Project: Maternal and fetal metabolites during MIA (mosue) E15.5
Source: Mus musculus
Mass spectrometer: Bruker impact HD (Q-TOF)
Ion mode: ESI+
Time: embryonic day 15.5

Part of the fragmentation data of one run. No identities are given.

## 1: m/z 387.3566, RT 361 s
387.3600 / 999; 352.3210 / 354; 369.3427 / 281; 182.1090 / 213; 362.1927 / 209; 369.2871 / 182; 313.1619 / 177; 186.9459 / 168; 370.3372 / 159; 317.3131 / 154; 378.7155 / 150; 340.2100 / 136; 200.1572 / 132; 373.6941 / 132; 146.1055 / 123; 179.1068 / 118; 201.1609 / 118; 345.1771 / 118

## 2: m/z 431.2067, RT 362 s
133.0662 / 999; 297.1306 / 323; 134.0658 / 163; 413.3015 / 112; 429.2489 / 88; 429.2913 / 77; 142.0954 / 75; 147.0632 / 73; 81.0724 / 71; 415.3203 / 70; 121.1000 / 68; 255.2075 / 68; 273.2170 / 66; 257.2079 / 61; 84.0801 / 60; 177.1684 / 54; 279.1252 / 54; 414.3048 / 54

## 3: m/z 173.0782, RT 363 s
173.0769 / 999; 149.9298 / 101; 150.9433 / 101; 126.1285 / 84; 167.9374 / 81; 132.9564 / 71; 133.9243 / 71; 148.9751 / 71

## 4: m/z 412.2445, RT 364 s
357.2790 / 999; 358.2831 / 450; 271.2234 / 240; 375.2882 / 175; 272.2232 / 118; 161.1355 / 92; 394.2393 / 79; 147.1174 / 78; 195.1331 / 78; 293.2298 / 69; 291.2354 / 61; 351.1587 / 61; 240.2370 / 60; 301.2148 / 60; 215.1744 / 57; 285.1385 / 57; 391.7550 / 55; 410.2454 / 55

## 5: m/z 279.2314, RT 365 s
279.2296 / 999; 237.1402 / 955; 225.1325 / 674; 261.2207 / 537; 178.0915 / 518; 170.0751 / 475; 109.1000 / 450; 106.0633 / 337; 234.1373 / 312; 143.0619 / 306; 235.1371 / 287; 249.1187 / 287; 107.0821 / 269; 133.1055 / 269; 93.0704 / 262; 183.0861 / 250; 161.1363 / 237; 151.0802 / 231

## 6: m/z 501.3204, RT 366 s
483.3112 / 999; 501.3206 / 825; 455.3146 / 427; 465.3026 / 235; 159.1137 / 225; 437.3070 / 199; 185.1334 / 191; 484.3160 / 185; 438.3015 / 119; 149.0952 / 117; 109.1022 / 116; 221.1535 / 111; 485.3126 / 111; 419.3010 / 109; 189.1639 / 96; 456.3205 / 96; 466.3115 / 79; 183.1178 / 78

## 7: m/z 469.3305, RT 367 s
469.3271 / 999; 173.1347 / 418; 451.3175 / 406; 95.0836 / 384; 147.1181 / 380; 119.0843 / 330; 157.1019 / 330; 159.1177 / 300; 109.1005 / 296; 133.0992 / 292; 141.0148 / 292; 203.1385 / 277; 185.1351 / 239; 439.3108 / 235; 275.1611 / 213; 203.1777 / 194; 411.2791 / 194; 219.1390 / 190

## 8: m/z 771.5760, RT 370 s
343.2635 / 999; 361.2745 / 336; 344.2678 / 231; 357.2777 / 227; 325.2535 / 118; 379.2837 / 113; 362.2772 / 111; 375.2903 / 73; 396.3115 / 68; 391.2840 / 67; 771.5822 / 67; 233.1545 / 66; 355.2623 / 53; 283.2438 / 48; 247.1718 / 47; 380.2841 / 42; 373.2761 / 40

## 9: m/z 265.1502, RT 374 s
233.1298 / 999; 244.1191 / 954; 159.1210 / 645; 79.0526 / 608; 242.1410 / 554; 131.9770 / 436; 243.0492 / 427; 146.0002 / 418; 129.0686 / 400; 263.1545 / 400; 255.0844 / 390; 224.1317 / 381; 235.1129 / 363; 246.0317 / 354; 245.1445 / 309; 180.0641 / 300; 243.1253 / 300; 198.0957 / 291

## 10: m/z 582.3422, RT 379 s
192.0660 / 999; 146.0585 / 953; 174.0537 / 361; 193.0688 / 158; 582.3354 / 147; 132.0430 / 93; 199.1476 / 73; 355.2709 / 72; 579.3703 / 69; 161.1305 / 62; 507.2888 / 60; 86.0611 / 57; 562.2798 / 57; 548.2660 / 53; 133.1003 / 52; 545.2964 / 50; 285.1833 / 49; 579.2776 / 49

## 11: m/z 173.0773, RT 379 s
173.0772 / 999; 149.9346 / 185; 138.0667 / 151; 130.0057 / 102; 150.9707 / 98; 149.9582 / 91; 167.9507 / 91; 150.0144 / 83; 169.9899 / 42

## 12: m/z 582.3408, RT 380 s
192.0663 / 999; 174.0559 / 313; 146.0617 / 300; 193.0655 / 142; 174.0772 / 108; 360.2226 / 78; 327.2874 / 73; 147.0637 / 72; 325.1981 / 65; 470.2710 / 65; 355.2639 / 59; 579.2974 / 59; 561.3370 / 55; 296.8583 / 54; 125.0938 / 52; 258.1607 / 52; 322.2322 / 52; 582.3455 / 52

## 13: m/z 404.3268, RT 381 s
404.3268 / 999; 331.3119 / 222; 358.3221 / 143; 360.3304 / 90; 332.3185 / 30; 121.0998 / 23; 402.1762 / 20; 122.0723 / 20; 227.1669 / 20; 348.1068 / 20; 333.3268 / 19; 332.2905 / 19; 209.9550 / 18; 256.1450 / 17; 263.0725 / 17; 384.3393 / 16; 125.0890 / 16; 295.1432 / 16

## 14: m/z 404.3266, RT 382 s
404.3265 / 999; 331.3093 / 233; 358.3231 / 91; 332.3111 / 62; 359.2915 / 52; 360.3346 / 40; 173.1394 / 38; 394.7100 / 37; 284.2051 / 26; 143.0846 / 24; 172.1069 / 24; 365.7114 / 23; 165.0721 / 22; 343.3104 / 22; 122.0432 / 22; 192.1439 / 21; 151.0515 / 20; 233.1228 / 20

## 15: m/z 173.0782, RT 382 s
173.0780 / 999; 131.9301 / 167; 150.0114 / 160; 165.1127 / 131; 90.9014 / 91; 150.1019 / 84; 149.9389 / 73; 87.0416 / 62; 167.9592 / 62

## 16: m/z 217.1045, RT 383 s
217.1035 / 999; 151.9408 / 107; 194.0351 / 97; 98.0569 / 67; 129.9953 / 64; 149.9787 / 37

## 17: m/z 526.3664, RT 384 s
142.0235 / 999; 119.0871 / 366; 367.3336 / 363; 149.1336 / 304; 385.3486 / 222; 255.2104 / 157; 427.1799 / 154; 114.0626 / 147; 213.1697 / 147; 387.1271 / 144; 486.1978 / 144; 169.1307 / 137; 229.2033 / 137; 505.2034 / 133; 484.2592 / 127; 511.2984 / 127; 524.3849 / 120; 286.0319 / 116

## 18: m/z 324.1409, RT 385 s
324.1419 / 999; 155.0302 / 260; 277.1398 / 172; 278.1390 / 158; 109.0301 / 144; 293.1414 / 140; 124.1167 / 133; 261.2216 / 133; 127.1165 / 130; 81.0686 / 116; 162.1090 / 109; 313.6844 / 105; 77.0389 / 102; 115.0330 / 102; 300.2208 / 98; 180.0912 / 95; 322.2794 / 95; 210.1151 / 91

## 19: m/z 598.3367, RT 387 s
208.0604 / 999; 162.0546 / 907; 355.2624 / 454; 190.0483 / 285; 356.2676 / 149; 209.0637 / 104; 598.3345 / 98; 562.3104 / 76; 580.3236 / 71; 185.1296 / 57

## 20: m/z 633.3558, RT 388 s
633.3589 / 999; 130.0472 / 102; 411.2605 / 83; 93.0686 / 76; 157.1010 / 68; 95.0849 / 67; 589.2896 / 67; 225.1643 / 63; 144.0820 / 60; 92.0583 / 50; 118.0727 / 49; 160.0372 / 49; 435.3121 / 46; 560.3705 / 46; 301.1132 / 45; 423.3891 / 45; 144.1103 / 44; 147.0831 / 44

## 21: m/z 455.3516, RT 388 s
455.3461 / 999; 189.1645 / 454; 109.1019 / 415; 191.1800 / 398; 203.1832 / 359; 121.0992 / 307; 145.1009 / 272; 131.0827 / 260; 163.1473 / 251; 107.0868 / 234; 453.3466 / 234; 235.1749 / 229; 437.3412 / 208; 105.0692 / 203; 159.1185 / 199; 223.1680 / 186; 171.1168 / 182; 149.0639 / 177

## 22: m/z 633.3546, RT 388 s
633.3515 / 999; 141.0720 / 108; 504.2957 / 106; 130.0494 / 89; 563.1001 / 85; 411.2506 / 82; 405.4038 / 73; 559.3019 / 73; 130.0894 / 68; 109.1024 / 66; 121.1063 / 61; 151.0761 / 59; 397.7076 / 59; 526.2751 / 59; 157.1017 / 57; 502.3058 / 56; 211.1124 / 54; 295.2292 / 52

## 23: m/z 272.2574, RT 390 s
272.2597 / 999; 86.0588 / 153; 152.1473 / 126; 263.1338 / 122; 231.1351 / 117; 242.2487 / 117; 253.2166 / 103; 255.2435 / 85; 221.0426 / 81

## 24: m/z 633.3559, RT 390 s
633.3593 / 999; 86.0336 / 198; 606.8033 / 195; 130.0515 / 187; 617.3914 / 187; 630.4758 / 138; 216.0642 / 131; 411.2806 / 131; 334.0112 / 127; 106.0706 / 120; 119.0812 / 120; 179.0524 / 120; 213.1704 / 120; 327.2347 / 120; 391.1653 / 120; 429.2928 / 120; 603.3077 / 120; 248.0928 / 116

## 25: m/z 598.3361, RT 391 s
208.0601 / 999; 162.0552 / 590; 355.2619 / 411; 190.0498 / 247; 356.2708 / 101; 146.0596 / 89; 209.0646 / 72; 163.0573 / 63; 580.3282 / 59; 133.0992 / 51; 192.0701 / 43

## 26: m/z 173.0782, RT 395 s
173.0781 / 999; 149.9402 / 165; 155.1041 / 106; 97.0281 / 93; 128.0748 / 73; 153.9557 / 66; 153.9748 / 66; 131.9292 / 60

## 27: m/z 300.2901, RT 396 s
300.2859 / 999; 280.2653 / 254; 282.2758 / 254; 264.2731 / 230; 241.1620 / 224; 283.2856 / 200; 271.1189 / 139; 284.2887 / 139; 105.0725 / 135; 298.2732 / 129; 281.2654 / 119; 173.0972 / 108; 277.0211 / 105; 125.1305 / 102; 95.0835 / 95; 255.2085 / 91; 136.1131 / 88; 170.0445 / 88

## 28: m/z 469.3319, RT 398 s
469.3322 / 999; 415.3217 / 556; 184.0723 / 546; 191.1768 / 529; 373.2410 / 506; 95.0837 / 470; 173.1307 / 439; 187.1449 / 381; 219.1398 / 340; 453.2987 / 331; 121.1040 / 322; 135.1164 / 291; 163.1476 / 269; 233.1523 / 264; 279.1548 / 255; 415.4274 / 215; 467.7139 / 215; 391.1428 / 206

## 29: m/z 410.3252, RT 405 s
357.2784 / 999; 355.2643 / 393; 373.2729 / 294; 408.3110 / 292; 358.2804 / 263; 337.2526 / 225; 375.2841 / 170; 410.3269 / 119; 356.2719 / 118; 339.2662 / 110; 338.2528 / 78; 175.1448 / 60; 133.1006 / 58; 247.1681 / 58; 359.2883 / 55; 147.1142 / 48; 121.1000 / 43; 245.1873 / 42

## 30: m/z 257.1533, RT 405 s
225.1316 / 999; 233.1283 / 955; 243.1430 / 889; 246.1460 / 830; 234.1388 / 661; 217.0739 / 558; 199.0643 / 492; 188.0962 / 441; 107.0846 / 433; 119.0878 / 433; 245.1403 / 433; 216.1245 / 404; 235.1455 / 397; 215.0564 / 353; 237.1408 / 338; 197.1015 / 323; 133.1035 / 316; 205.8258 / 309
